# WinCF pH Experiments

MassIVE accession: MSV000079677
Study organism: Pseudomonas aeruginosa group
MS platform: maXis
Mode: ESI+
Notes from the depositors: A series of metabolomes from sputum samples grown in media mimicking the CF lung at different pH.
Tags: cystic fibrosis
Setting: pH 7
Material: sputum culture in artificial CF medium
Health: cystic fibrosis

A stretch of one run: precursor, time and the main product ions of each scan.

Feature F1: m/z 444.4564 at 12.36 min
mz:120.0868 ab:115
mz:137.1212 ab:78
mz:139.0693 ab:103
mz:233.1220 ab:76
mz:273.2559 ab:75
mz:279.0995 ab:81
mz:329.2376 ab:92
mz:335.2666 ab:76
mz:392.7885 ab:83
mz:398.3272 ab:83
mz:401.2922 ab:81
mz:431.9188 ab:103
mz:442.3166 ab:70
mz:444.4587 ab:999

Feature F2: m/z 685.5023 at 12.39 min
mz:121.0865 ab:122
mz:150.1171 ab:113
mz:164.0151 ab:140
mz:167.1887 ab:113
mz:191.0325 ab:118
mz:271.3272 ab:152
mz:287.1902 ab:128
mz:377.3777 ab:118
mz:495.5674 ab:122
mz:498.6874 ab:130
mz:617.5150 ab:999
mz:618.5181 ab:243
mz:619.5086 ab:162
mz:644.5290 ab:115

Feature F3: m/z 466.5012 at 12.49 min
mz:214.2169 ab:29
mz:228.2313 ab:30
mz:242.2506 ab:54
mz:242.2841 ab:35
mz:243.2503 ab:44
mz:256.2639 ab:27
mz:270.2755 ab:41
mz:271.2759 ab:20
mz:273.1157 ab:22
mz:372.9170 ab:20
mz:423.3746 ab:19
mz:450.5079 ab:24
mz:456.2725 ab:18
mz:466.5021 ab:999

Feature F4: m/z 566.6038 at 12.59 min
mz:226.2563 ab:200
mz:240.2660 ab:124
mz:254.2893 ab:160
mz:255.3093 ab:112
mz:268.3009 ab:136
mz:282.3177 ab:999
mz:283.3165 ab:394
mz:311.1491 ab:134
mz:311.2939 ab:230
mz:478.5166 ab:162
mz:508.5598 ab:179
mz:509.5445 ab:179
mz:510.5552 ab:258
mz:520.5857 ab:322

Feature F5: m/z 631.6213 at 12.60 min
mz:105.0012 ab:83
mz:107.0540 ab:83
mz:109.1060 ab:88
mz:122.0942 ab:187
mz:123.0925 ab:149
mz:124.0878 ab:999
mz:125.0807 ab:209
mz:264.2663 ab:104
mz:281.1288 ab:90
mz:283.2658 ab:91
mz:508.5530 ab:141
mz:531.5262 ab:86
mz:545.3169 ab:83
mz:629.6047 ab:127

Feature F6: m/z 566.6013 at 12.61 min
mz:124.9465 ab:102
mz:125.9282 ab:121
mz:137.1348 ab:115
mz:240.2567 ab:178
mz:254.2856 ab:170
mz:256.2610 ab:180
mz:268.2951 ab:217
mz:282.3137 ab:999
mz:283.3202 ab:304
mz:371.1932 ab:113
mz:508.5334 ab:183
mz:510.5610 ab:234
mz:520.5774 ab:205
mz:521.5874 ab:116

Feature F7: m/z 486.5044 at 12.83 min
mz:101.0607 ab:136
mz:124.0881 ab:150
mz:148.0368 ab:106
mz:158.9722 ab:109
mz:161.1323 ab:109
mz:168.1097 ab:118
mz:208.1412 ab:125
mz:280.2590 ab:129
mz:325.0986 ab:109
mz:339.2228 ab:116
mz:367.1829 ab:104
mz:466.4181 ab:102
mz:483.4023 ab:104
mz:486.4993 ab:999

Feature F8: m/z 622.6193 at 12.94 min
mz:226.9840 ab:65
mz:252.2690 ab:303
mz:254.2863 ab:141
mz:264.2704 ab:999
mz:264.3123 ab:97
mz:265.2777 ab:210
mz:282.2813 ab:229
mz:282.3149 ab:79
mz:340.3584 ab:93
mz:369.3155 ab:78
mz:520.6008 ab:96
mz:586.5873 ab:80
mz:604.6036 ab:220
mz:605.6415 ab:85

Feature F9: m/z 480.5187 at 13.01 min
mz:109.0994 ab:771
mz:135.0039 ab:999
mz:151.0362 ab:913
mz:170.9642 ab:871
mz:175.1375 ab:842
mz:184.9787 ab:799
mz:193.0151 ab:842
mz:200.2029 ab:771
mz:216.9239 ab:913
mz:217.0820 ab:871
mz:333.0599 ab:814
mz:338.2567 ab:771
mz:433.2941 ab:885
mz:478.3412 ab:814

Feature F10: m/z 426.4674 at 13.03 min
mz:117.0888 ab:99
mz:198.2220 ab:211
mz:202.2140 ab:146
mz:226.2511 ab:270
mz:226.2803 ab:120
mz:227.2700 ab:115
mz:228.8681 ab:117
mz:254.2847 ab:221
mz:255.2980 ab:119
mz:279.2088 ab:107
mz:293.2105 ab:100
mz:408.4545 ab:142
mz:409.4612 ab:179
mz:426.4700 ab:999

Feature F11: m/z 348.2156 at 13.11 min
mz:107.0572 ab:74
mz:124.0845 ab:66
mz:131.1590 ab:64
mz:148.0888 ab:447
mz:165.1158 ab:88
mz:189.1078 ab:90
mz:206.1426 ab:261
mz:207.1249 ab:62
mz:217.9975 ab:69
mz:223.1014 ab:65
mz:230.1405 ab:999
mz:231.1394 ab:321
mz:249.1384 ab:71
mz:275.1816 ab:66

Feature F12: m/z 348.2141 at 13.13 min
mz:124.0853 ab:65
mz:131.8332 ab:60
mz:148.0860 ab:546
mz:149.0792 ab:65
mz:191.0841 ab:65
mz:206.1428 ab:77
mz:207.1246 ab:166
mz:230.1388 ab:999
mz:230.1792 ab:67
mz:231.1437 ab:210
mz:248.1500 ab:85
mz:249.1543 ab:112
mz:252.1376 ab:60
mz:253.1063 ab:61

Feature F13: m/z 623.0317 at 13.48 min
mz:232.9274 ab:179
mz:250.9394 ab:189
mz:291.0463 ab:201
mz:353.9468 ab:198
mz:403.4367 ab:263
mz:411.9816 ab:179
mz:413.9715 ab:179
mz:449.9614 ab:257
mz:477.9872 ab:170
mz:481.8089 ab:179
mz:490.2710 ab:176
mz:540.0076 ab:464
mz:615.9119 ab:183
mz:623.0333 ab:999
